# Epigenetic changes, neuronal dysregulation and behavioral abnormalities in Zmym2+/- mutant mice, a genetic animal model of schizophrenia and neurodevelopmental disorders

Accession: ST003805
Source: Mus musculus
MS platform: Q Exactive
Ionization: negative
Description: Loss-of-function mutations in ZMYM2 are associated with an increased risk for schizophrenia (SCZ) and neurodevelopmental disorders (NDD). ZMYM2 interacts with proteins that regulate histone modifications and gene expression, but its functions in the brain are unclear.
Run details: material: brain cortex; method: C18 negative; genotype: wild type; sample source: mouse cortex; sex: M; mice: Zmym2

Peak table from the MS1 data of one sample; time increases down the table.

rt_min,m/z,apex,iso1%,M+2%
4.35,103.920,5.3e5,-,-
4.35,146.962,3.7e5,-,-
4.36,146.962,3.3e5,-,-
4.37,87.925,5.2e5,-,-
4.39,88.988,9.3e5,-,-
4.39,140.986,7.1e5,3,-
4.39,117.019,3.4e5,-,-
4.39,146.962,3.4e5,-,-
4.40,129.976,4.5e5,-,-
4.42,78.959,3.7e5,-,-
4.45,172.991,2.1e6,-,-
4.45,98.956,9.2e5,-,-
4.45,103.920,5.5e5,-,-
4.47,129.976,4.2e5,-,-
4.49,129.976,4.1e5,-,-
4.52,117.019,3.5e5,-,-
4.55,140.986,7.1e5,-,-
4.55,103.920,5.3e5,-,-
4.55,87.925,5.1e5,-,-
4.55,129.976,4.2e5,-,-
4.55,78.959,3.7e5,-,-
4.56,103.920,5.1e5,-,-
4.58,88.988,8.3e5,-,-
4.58,117.019,3.5e5,-,-
4.58,146.962,3.9e5,-,-
4.60,98.956,8.9e5,-,-
4.61,103.920,5.0e5,-,-
4.61,87.925,4.9e5,-,-
4.65,117.019,3.5e5,-,-
4.65,122.976,7.2e5,-,-
4.65,140.986,7.1e5,-,-
4.65,129.976,4.6e5,-,-
4.65,146.962,3.7e5,-,-
4.65,87.925,5.0e5,-,-
4.69,129.976,4.0e5,-,-
4.69,146.962,3.3e5,-,-
4.69,140.986,6.4e5,-,-
4.71,87.925,4.9e5,-,-
4.72,89.024,1.2e6,-,-
4.73,98.956,8.3e5,-,-
4.73,122.976,6.7e5,-,-
4.73,146.962,3.5e5,-,-
4.75,88.988,9.1e5,-,-
4.75,140.986,7.4e5,-,-
4.75,103.920,5.4e5,-,-
4.75,87.925,5.2e5,-,-
4.75,129.976,4.3e5,-,-
4.78,129.976,4.2e5,-,-
4.79,140.986,7.5e5,-,-
4.79,103.920,4.8e5,-,-
4.80,103.920,5.1e5,-,-
4.80,87.925,4.8e5,-,-
4.82,140.986,6.8e5,-,-
4.83,87.925,4.7e5,-,-
4.86,140.986,7.1e5,-,-
4.87,88.988,8.7e5,-,-
4.87,103.920,4.6e5,-,-
4.87,129.976,4.4e5,-,-
4.87,146.962,3.7e5,-,-
4.87,87.925,4.6e5,-,-
4.88,78.959,3.4e5,-,-
4.90,140.986,7.0e5,-,-
4.91,98.956,8.0e5,-,-
4.92,117.019,3.6e5,-,-
4.93,129.976,4.0e5,-,-
4.93,88.988,9.3e5,-,-
4.93,98.956,8.4e5,-,-
4.93,146.962,4.0e5,-,-
4.94,140.986,7.3e5,-,-
4.96,103.920,4.9e5,-,-
4.96,146.962,3.6e5,-,-
4.98,87.925,4.9e5,-,-
4.99,88.988,8.9e5,2,-
4.99,140.986,7.0e5,-,-
4.99,129.976,4.5e5,-,-
5.00,146.962,3.9e5,-,-
5.03,129.976,4.3e5,-,-
5.04,88.988,8.1e5,-,-
5.05,129.976,4.2e5,-,-
5.05,146.962,3.6e5,-,-
5.06,87.925,4.7e5,-,-
5.07,117.019,3.7e5,-,-
5.07,109.004,3.0e5,-,-
5.07,242.943,2.4e5,-,-
5.08,88.988,8.3e5,-,-
5.08,103.920,4.9e5,-,-
5.08,146.962,3.9e5,-,-
5.11,172.991,2.0e6,-,-
5.11,129.976,4.4e5,-,-
5.11,103.920,4.4e5,-,-
5.15,89.024,1.1e6,-,-
5.17,146.962,3.8e5,-,-
5.18,129.976,4.3e5,-,-
5.20,146.962,3.5e5,-,-
5.21,140.986,7.3e5,-,-
5.21,129.976,4.3e5,-,-
5.23,129.976,4.5e5,-,-
5.23,117.019,3.7e5,-,-
5.24,140.986,6.8e5,-,-
5.26,89.024,1.1e6,-,-
